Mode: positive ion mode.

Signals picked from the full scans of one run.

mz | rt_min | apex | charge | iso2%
644.741 | 4.17 | 3.1e3 | - | -
771.273 | 4.17 | 3.1e3 | - | -
761.279 | 4.17 | 3.1e3 | - | -
375.234 | 4.17 | 2.9e3 | - | -
770.685 | 4.17 | 2.9e3 | - | -
556.206 | 4.17 | 2.8e3 | - | -
556.776 | 4.17 | 2.6e3 | - | -
562.496 | 4.17 | 2.4e3 | - | -
788.089 | 4.17 | 2.4e3 | - | -
562.639 | 4.17 | 2.4e3 | - | -
561.788 | 4.17 | 2.3e3 | - | -
652.248 | 4.17 | 5.2e3 | 3 | -
660.579 | 4.17 | 4.1e3 | - | -
779.085 | 4.17 | 3.4e3 | - | -
653.900 | 4.17 | 3.3e3 | 3 | -
770.284 | 4.17 | 3.2e3 | - | -
796.900 | 4.17 | 3.1e3 | - | -
969.356 | 4.17 | 2.9e3 | - | -
562.354 | 4.17 | 2.9e3 | - | -
568.931 | 4.17 | 2.6e3 | - | -
789.088 | 4.17 | 2.5e3 | - | -
654.068 | 4.17 | 2.1e3 | - | -
659.752 | 4.18 | 4.8e3 | - | -
660.409 | 4.18 | 4.7e3 | 3 | -
659.586 | 4.18 | 4.4e3 | 3 | -
652.082 | 4.18 | 3.7e3 | 3 | -
666.919 | 4.18 | 3.6e3 | 3 | -
568.785 | 4.18 | 3.6e3 | - | -
667.913 | 4.18 | 3.3e3 | - | -
574.932 | 4.18 | 3.1e3 | - | -
797.107 | 4.18 | 2.9e3 | - | -
568.081 | 4.18 | 2.7e3 | - | -
575.077 | 4.18 | 2.5e3 | - | -
806.497 | 4.18 | 2.4e3 | - | -
569.494 | 4.18 | 2.4e3 | - | -
806.697 | 4.18 | 2.3e3 | - | -
659.415 | 4.18 | 2.1e3 | - | -
574.370 | 4.18 | 2.0e3 | - | -
667.091 | 4.18 | 4.3e3 | - | -
667.747 | 4.18 | 3.8e3 | 3 | -
674.426 | 4.18 | 3.0e3 | - | -
674.257 | 4.18 | 2.8e3 | 3 | -
581.221 | 4.18 | 2.5e3 | - | -
575.781 | 4.18 | 2.3e3 | - | -
575.641 | 4.18 | 2.3e3 | - | -
580.657 | 4.18 | 2.2e3 | - | -
581.363 | 4.18 | 2.1e3 | - | -
675.252 | 4.19 | 3.1e3 | - | -
681.765 | 4.19 | 2.9e3 | - | -
682.588 | 4.19 | 2.7e3 | - | -
675.083 | 4.19 | 2.5e3 | 3 | -
681.597 | 4.19 | 2.3e3 | 3 | -
245.914 | 4.19 | 2.2e3 | - | -
682.421 | 4.19 | 2.2e3 | - | -
991.110 | 4.19 | 2.1e3 | - | -
586.946 | 4.19 | 2.1e3 | - | -
689.269 | 4.19 | 2.0e3 | - | -
689.927 | 4.19 | 2.0e3 | - | -
689.757 | 4.19 | 2.0e3 | - | -
213.146 | 4.19 | 3.2e3 | - | -
593.800 | 4.19 | 2.4e3 | - | -
587.510 | 4.19 | 2.3e3 | - | -
249.918 | 4.21 | 2.2e3 | - | -
487.153 | 4.21 | 2.0e3 | - | -
810.589 | 4.21 | 2.5e3 | - | -
787.612 | 4.21 | 2.3e3 | - | -
261.110 | 4.22 | 6.0e3 | - | -
266.174 | 4.22 | 3.6e3 | - | -
357.137 | 4.22 | 3.4e3 | - | -
857.093 | 4.22 | 3.3e3 | - | -
226.178 | 4.23 | 3.2e3 | - | -
703.576 | 4.23 | 3.1e3 | - | -
218.974 | 4.23 | 2.1e3 | - | -
761.587 | 4.23 | 3.3e3 | - | -
676.339 | 4.23 | 2.3e3 | 2 | -
257.979 | 4.24 | 4.9e3 | - | -
307.179 | 4.25 | 7.0e3 | 1 | -
147.039 | 4.26 | 2.5e3 | - | -
314.135 | 4.26 | 5.1e3 | - | -
356.078 | 4.27 | 2.7e3 | - | -
929.221 | 4.27 | 3.8e3 | - | -
292.073 | 4.27 | 3.6e3 | - | -
929.403 | 4.27 | 2.4e3 | - | -
479.141 | 4.28 | 1.2e4 | 1 | 105
290.074 | 4.28 | 7.2e3 | - | -
292.076 | 4.28 | 3.2e3 | - | -
439.160 | 4.28 | 2.5e3 | - | -
257.975 | 4.28 | 4.8e3 | - | -
202.215 | 4.30 | 5.4e3 | - | -
758.568 | 4.30 | 3.3e3 | - | -
118.064 | 4.32 | 7.3e3 | - | -
282.903 | 4.32 | 3.5e3 | - | -
929.133 | 4.33 | 2.7e3 | - | -
262.236 | 4.35 | 6.1e3 | - | -
245.914 | 4.35 | 2.3e3 | - | -
257.979 | 4.36 | 4.7e3 | - | -
249.922 | 4.36 | 2.0e3 | - | -
799.059 | 4.37 | 2.0e3 | - | -
118.064 | 4.39 | 7.6e3 | - | -
323.082 | 4.39 | 3.0e3 | - | -
226.215 | 4.39 | 2.6e3 | - | -
245.138 | 4.40 | 8.3e3 | - | -
163.075 | 4.40 | 3.9e3 | - | -
782.575 | 4.40 | 2.3e3 | - | -
215.927 | 4.40 | 2.1e3 | - | -
246.151 | 4.40 | 5.7e3 | - | -
257.975 | 4.40 | 4.7e3 | - | -
219.899 | 4.41 | 3.7e3 | - | -
216.101 | 4.41 | 3.2e3 | - | -
229.139 | 4.41 | 2.1e3 | - | -
282.907 | 4.42 | 3.8e3 | - | -
210.186 | 4.42 | 3.4e3 | - | -
703.574 | 4.42 | 2.5e3 | - | -
187.055 | 4.45 | 2.4e3 | - | -
330.197 | 4.45 | 2.8e3 | - | -
247.894 | 4.46 | 2.1e3 | - | -
219.896 | 4.48 | 4.0e3 | - | -
657.232 | 4.49 | 3.0e3 | - | -
192.140 | 4.50 | 2.7e3 | - | -
103.956 | 4.50 | 2.0e3 | - | -
282.903 | 4.51 | 3.6e3 | - | -
188.919 | 4.51 | 9.9e3 | - | -
318.877 | 4.51 | 9.3e3 | - | -
101.951 | 4.51 | 7.7e3 | - | -
280.098 | 4.51 | 5.7e3 | - | -
216.950 | 4.51 | 3.8e3 | - | -
137.987 | 4.52 | 2.4e3 | - | -
782.567 | 4.52 | 2.3e3 | - | -
353.144 | 4.54 | 2.6e3 | - | -
181.122 | 4.54 | 3.1e3 | - | -
266.094 | 4.54 | 2.2e3 | - | -
249.918 | 4.55 | 2.4e3 | - | -
282.907 | 4.55 | 3.9e3 | - | -
557.219 | 4.56 | 3.7e3 | - | -
216.089 | 4.56 | 2.0e3 | - | -
147.034 | 4.57 | 2.2e3 | - | -
257.975 | 4.58 | 4.5e3 | - | -
282.903 | 4.58 | 3.6e3 | - | -
627.532 | 4.59 | 3.2e3 | - | -
265.193 | 4.59 | 3.8e3 | - | -
259.094 | 4.59 | 2.4e3 | - | -
287.173 | 4.60 | 1.0e4 | 1 | -
265.190 | 4.60 | 3.8e3 | - | -
245.914 | 4.60 | 2.3e3 | - | -
247.894 | 4.61 | 2.2e3 | - | -
229.139 | 4.62 | 2.1e3 | - | -
147.037 | 4.62 | 2.1e3 | - | -
367.136 | 4.62 | 9.8e3 | 1 | -
257.975 | 4.62 | 5.1e3 | - | -
316.248 | 4.62 | 3.2e3 | - | -
274.965 | 4.64 | 2.4e3 | - | -
279.092 | 4.67 | 8.9e3 | 1 | -
301.076 | 4.67 | 3.4e3 | - | -
362.192 | 4.67 | 4.8e3 | - | -
231.910 | 4.68 | 5.5e3 | - | -
247.891 | 4.68 | 2.1e3 | - | -
82.014 | 4.69 | 3.6e3 | - | -
225.911 | 4.69 | 2.2e3 | - | -
271.188 | 4.69 | 9.7e3 | - | -
219.896 | 4.70 | 4.1e3 | - | -
90.507 | 4.70 | 3.9e3 | - | -
282.903 | 4.70 | 3.9e3 | - | -
247.894 | 4.71 | 2.3e3 | - | -
344.213 | 4.72 | 4.5e3 | 1 | -
274.968 | 4.72 | 2.2e3 | - | -
308.125 | 4.73 | 5.9e3 | - | -
165.046 | 4.76 | 3.6e3 | - | -
156.041 | 4.78 | 5.2e3 | - | -
249.918 | 4.78 | 2.4e3 | - | -
359.290 | 4.78 | 7.0e3 | - | -
217.107 | 4.78 | 2.0e3 | - | -
236.999 | 4.80 | 2.8e3 | - | -
761.590 | 4.80 | 3.0e3 | - | -
245.914 | 4.80 | 2.4e3 | - | -
274.965 | 4.81 | 2.2e3 | - | -
247.891 | 4.81 | 2.2e3 | - | -
219.896 | 4.82 | 4.3e3 | - | -
353.156 | 4.83 | 4.1e3 | - | -
299.892 | 4.83 | 2.0e3 | - | -
90.526 | 4.84 | 4.1e3 | - | -
96.961 | 4.84 | 2.0e3 | - | -
282.903 | 4.84 | 4.0e3 | - | -
309.131 | 4.86 | 8.3e3 | 1 | -
255.157 | 4.86 | 4.3e3 | - | -
282.907 | 4.86 | 4.0e3 | - | -
365.274 | 4.86 | 4.0e3 | - | -
229.142 | 4.86 | 2.2e3 | - | -
249.922 | 4.86 | 2.2e3 | - | -
245.917 | 4.87 | 2.2e3 | - | -
239.966 | 4.88 | 9.9e3 | - | -
169.046 | 4.89 | 4.9e3 | - | -
350.139 | 4.89 | 2.8e3 | - | -
171.139 | 4.90 | 3.3e3 | - | -
173.930 | 4.90 | 2.5e3 | - | -
260.925 | 4.91 | 3.4e3 | - | -
256.263 | 4.91 | 3.2e3 | - | -
245.914 | 4.91 | 2.4e3 | - | -
171.992 | 4.93 | 4.0e3 | - | -
271.920 | 4.95 | 2.0e3 | - | -
289.926 | 4.95 | 2.0e3 | - | -
344.219 | 4.96 | 4.0e3 | - | -
249.918 | 4.96 | 2.3e3 | - | -
186.036 | 4.96 | 2.2e3 | - | -
282.903 | 4.97 | 3.9e3 | - | -
703.577 | 4.98 | 2.7e3 | - | -
616.174 | 4.98 | 6.3e3 | 1 | -
245.080 | 4.98 | 4.7e3 | - | -
257.975 | 4.98 | 4.6e3 | - | -
149.022 | 4.98 | 2.8e3 | - | -
177.952 | 4.98 | 2.1e3 | - | -
219.896 | 4.99 | 4.4e3 | - | -
358.228 | 4.99 | 3.5e3 | - | -
925.508 | 4.99 | 2.0e3 | - | -
385.306 | 4.99 | 8.1e3 | - | -
56.966 | 5.01 | 2.3e3 | - | -
188.918 | 5.01 | 9.2e3 | - | -
280.100 | 5.01 | 8.5e3 | - | -
231.907 | 5.01 | 7.4e3 | - | -
229.143 | 5.01 | 3.9e3 | - | -
216.954 | 5.01 | 3.5e3 | - | -
361.868 | 5.01 | 2.2e3 | - | -
249.922 | 5.01 | 2.2e3 | - | -
149.952 | 5.01 | 2.0e3 | - | -
185.023 | 5.02 | 4.5e3 | - | -
257.975 | 5.02 | 4.4e3 | - | -
176.554 | 5.02 | 3.1e3 | - | -
225.914 | 5.02 | 2.7e3 | - | -
158.961 | 5.02 | 9.4e3 | - | -
332.163 | 5.02 | 2.9e3 | - | -
274.968 | 5.02 | 2.2e3 | - | -
256.954 | 5.03 | 3.6e3 | - | -
272.257 | 5.04 | 8.3e3 | - | -
254.246 | 5.05 | 5.1e3 | - | -
247.891 | 5.05 | 2.4e3 | - | -
260.238 | 5.05 | 3.2e3 | - | -
245.914 | 5.06 | 2.2e3 | - | -
260.925 | 5.06 | 3.4e3 | - | -
176.971 | 5.06 | 3.2e3 | - | -
169.979 | 5.06 | 2.8e3 | - | -
225.911 | 5.07 | 2.9e3 | - | -
200.236 | 5.08 | 1.3e4 | 1 | -
208.943 | 5.09 | 4.7e3 | - | -
257.979 | 5.09 | 4.5e3 | - | -
169.975 | 5.09 | 2.6e3 | - | -
344.874 | 5.09 | 3.5e3 | - | -
282.903 | 5.10 | 4.2e3 | - | -
249.918 | 5.10 | 2.2e3 | - | -
443.233 | 5.10 | 8.1e3 | 1 | -
215.158 | 5.11 | 1.2e4 | - | -
537.203 | 5.11 | 3.1e3 | - | -
535.205 | 5.11 | 2.8e3 | - | -
491.229 | 5.11 | 6.2e3 | 1 | 55
318.107 | 5.11 | 4.8e3 | - | -
320.104 | 5.11 | 2.4e3 | - | -
147.035 | 5.12 | 2.3e3 | - | -
247.894 | 5.12 | 2.2e3 | - | -
229.142 | 5.13 | 2.3e3 | - | -
240.965 | 5.14 | 2.1e3 | - | -
329.230 | 5.14 | 2.1e3 | - | -
274.965 | 5.16 | 2.2e3 | - | -
245.917 | 5.16 | 2.2e3 | - | -
231.910 | 5.17 | 5.0e3 | - | -
350.987 | 5.17 | 4.4e3 | - | -
348.213 | 5.17 | 4.3e3 | 1 | -
329.001 | 5.17 | 2.8e3 | - | -
282.907 | 5.17 | 4.5e3 | - | -
348.990 | 5.17 | 4.1e3 | - | -
327.008 | 5.17 | 2.8e3 | - | -
217.104 | 5.17 | 2.5e3 | - | -
214.252 | 5.18 | 9.2e3 | - | -
239.969 | 5.18 | 1.0e4 | - | -
368.281 | 5.18 | 3.6e3 | - | -
219.896 | 5.19 | 4.0e3 | - | -
419.240 | 5.19 | 3.0e3 | 1 | -
261.110 | 5.19 | 2.7e3 | - | -
297.875 | 5.20 | 2.2e3 | - | -
245.914 | 5.20 | 2.2e3 | - | -
239.966 | 5.20 | 1.0e4 | - | -
256.299 | 5.21 | 6.4e3 | - | -
288.291 | 5.22 | 3.5e3 | - | -
154.004 | 5.22 | 2.8e3 | - | -
73.532 | 5.22 | 3.1e3 | - | -
228.267 | 5.23 | 4.0e3 | - | -
228.270 | 5.24 | 4.2e3 | - | -
247.894 | 5.24 | 2.6e3 | - | -
344.281 | 5.24 | 1.2e4 | 1 | -
245.914 | 5.25 | 2.4e3 | - | -
282.903 | 5.27 | 4.8e3 | - | -
603.535 | 5.27 | 2.3e3 | - | -
323.217 | 5.27 | 2.1e3 | - | -
125.086 | 5.27 | 2.0e3 | - | -
239.966 | 5.28 | 1.1e4 | - | -
167.549 | 5.28 | 3.0e3 | - | -
233.077 | 5.28 | 2.1e3 | - | -
249.915 | 5.28 | 2.1e3 | - | -
238.216 | 5.28 | 5.3e3 | - | -
249.922 | 5.28 | 2.3e3 | - | -
257.975 | 5.29 | 4.3e3 | - | -
229.142 | 5.29 | 2.6e3 | - | -
308.200 | 5.29 | 3.2e3 | 1 | -
348.192 | 5.30 | 1.1e4 | 1 | -
839.461 | 5.30 | 2.8e3 | - | -
839.662 | 5.30 | 2.4e3 | - | -
147.035 | 5.30 | 2.3e3 | - | -
257.979 | 5.31 | 4.2e3 | - | -
174.127 | 5.32 | 6.9e3 | 1 | -
168.023 | 5.32 | 2.9e3 | - | -
112.978 | 5.33 | 1.2e4 | - | -
217.107 | 5.33 | 2.5e3 | - | -
280.263 | 5.34 | 5.4e3 | 1 | -
209.190 | 5.34 | 3.9e3 | 1 | -
168.028 | 5.35 | 3.1e3 | - | -
213.139 | 5.35 | 2.0e3 | - | -
282.907 | 5.36 | 4.4e3 | - | -
242.282 | 5.36 | 2.9e3 | - | -
249.918 | 5.36 | 2.1e3 | - | -
324.237 | 5.36 | 5.4e3 | 1 | -
168.026 | 5.37 | 3.1e3 | - | -
169.976 | 5.37 | 2.8e3 | - | -
288.920 | 5.38 | 2.2e3 | - | -
229.142 | 5.38 | 2.5e3 | - | -
247.894 | 5.40 | 2.4e3 | - | -
215.924 | 5.40 | 2.3e3 | - | -
453.170 | 5.41 | 5.7e3 | 1 | -
415.211 | 5.42 | 6.2e3 | 1 | -
514.317 | 5.42 | 4.6e3 | 1 | -
461.270 | 5.42 | 3.9e3 | - | -
125.086 | 5.42 | 2.1e3 | - | -
603.529 | 5.42 | 2.4e3 | - | -
257.979 | 5.43 | 4.1e3 | - | -
215.921 | 5.43 | 2.1e3 | - | -
362.173 | 5.44 | 5.7e3 | - | -
627.532 | 5.44 | 4.0e3 | - | -
325.138 | 5.45 | 6.8e3 | 1 | -
521.219 | 5.45 | 3.9e3 | 1 | -
159.076 | 5.45 | 6.0e3 | - | -
307.128 | 5.45 | 5.5e3 | 1 | -
230.122 | 5.45 | 2.7e3 | - | -
229.139 | 5.46 | 2.4e3 | - | -
82.015 | 5.47 | 3.9e3 | - | -
217.107 | 5.47 | 2.8e3 | - | -
288.200 | 5.47 | 7.9e3 | 1 | -
129.979 | 5.47 | 3.4e3 | - | -
216.950 | 5.47 | 3.2e3 | 1 | -
337.232 | 5.48 | 3.8e3 | 1 | -
215.092 | 5.49 | 4.4e3 | - | -
249.918 | 5.49 | 2.0e3 | - | -
293.209 | 5.50 | 8.3e3 | 1 | -
435.316 | 5.50 | 2.9e3 | - | -
603.535 | 5.50 | 2.6e3 | - | -
370.294 | 5.50 | 1.0e4 | - | -
395.325 | 5.50 | 6.2e3 | - | -
226.145 | 5.50 | 3.6e3 | - | -
457.231 | 5.51 | 7.9e3 | 1 | -
311.145 | 5.51 | 2.5e3 | - | -
318.878 | 5.51 | 9.7e3 | - | -
280.098 | 5.51 | 7.5e3 | - | -
345.881 | 5.51 | 7.3e3 | - | -
77.038 | 5.51 | 2.6e3 | - | -
361.869 | 5.51 | 2.2e3 | - | -
310.234 | 5.52 | 5.0e3 | - | -
149.081 | 5.52 | 2.4e3 | - | -
531.265 | 5.54 | 3.8e3 | 1 | -
168.023 | 5.54 | 2.9e3 | - | -
239.966 | 5.55 | 9.7e3 | - | -
147.034 | 5.55 | 2.2e3 | - | -
125.083 | 5.55 | 2.2e3 | - | -
272.933 | 5.56 | 8.1e3 | - | -
258.281 | 5.56 | 4.5e3 | 1 | -
245.914 | 5.56 | 2.1e3 | - | -
318.299 | 5.57 | 4.7e3 | 1 | -
257.979 | 5.57 | 3.9e3 | - | -
236.999 | 5.57 | 2.5e3 | - | -
288.200 | 5.58 | 1.2e4 | 1 | -
225.911 | 5.58 | 3.3e3 | - | -
282.907 | 5.59 | 4.2e3 | - | -
370.351 | 5.59 | 2.4e3 | - | -
217.107 | 5.60 | 2.7e3 | - | -
455.385 | 5.61 | 1.3e4 | 1 | -
440.334 | 5.61 | 3.5e3 | - | -
382.315 | 5.61 | 1.1e4 | 1 | -
175.133 | 5.61 | 6.6e3 | - | -
375.214 | 5.62 | 2.7e3 | - | -
321.133 | 5.62 | 5.5e3 | 1 | -
247.891 | 5.62 | 2.2e3 | - | -
468.308 | 5.63 | 1.0e4 | 1 | -
149.060 | 5.63 | 3.6e3 | - | -
104.107 | 5.63 | 2.6e3 | - | -
603.529 | 5.63 | 2.5e3 | - | -
263.201 | 5.65 | 6.1e3 | - | -
245.917 | 5.66 | 2.2e3 | - | -
384.295 | 5.68 | 3.1e3 | - | -
435.284 | 5.68 | 2.2e3 | 1 | -
257.979 | 5.69 | 3.8e3 | - | -
790.555 | 5.69 | 2.8e3 | - | -
389.250 | 5.69 | 2.4e3 | - | -
217.107 | 5.69 | 3.2e3 | - | -
446.311 | 5.69 | 2.5e3 | - | -
350.254 | 5.70 | 5.7e3 | 1 | -
247.894 | 5.70 | 2.1e3 | - | -
